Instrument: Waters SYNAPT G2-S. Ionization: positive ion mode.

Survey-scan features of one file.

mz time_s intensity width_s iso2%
365.157 45 4.2e3 4 -
179.106 45 4.0e3 4 -
153.055 45 4.0e3 4 -
198.123 45 4.0e3 7 -
197.128 45 3.9e3 6 -
191.143 45 3.9e3 5 -
178.086 45 3.9e3 5 -
227.140 45 3.8e3 6 -
105.070 45 3.7e3 11 -
290.141 45 3.6e3 5 -
242.174 45 3.6e3 3 -
107.086 45 3.5e3 7 -
372.231 45 3.4e3 3 -
297.137 45 3.2e3 4 -
211.108 45 3.2e3 8 -
239.147 45 3.2e3 8 -
292.119 45 3.1e3 5 -
216.138 45 3.1e3 4 -
409.182 45 3.1e3 4 -
235.133 45 3.1e3 9 -
165.091 45 3.1e3 4 -
207.138 45 3.0e3 5 -
180.113 45 2.9e3 3 -
209.154 45 2.9e3 4 -
233.153 45 2.8e3 5 -
159.117 45 2.8e3 5 -
197.117 45 2.8e3 3 -
135.080 45 2.8e3 5 -
196.169 45 2.7e3 7 -
261.148 45 2.7e3 4 -
182.081 45 2.7e3 6 -
407.204 45 2.6e3 3 -
215.142 45 2.6e3 4 -
207.113 45 2.6e3 5 -
395.203 45 2.5e3 4 -
139.112 45 2.5e3 9 -
163.075 45 2.5e3 4 -
192.078 45 2.5e3 3 -
131.086 45 2.5e3 6 -
150.091 45 2.5e3 5 -
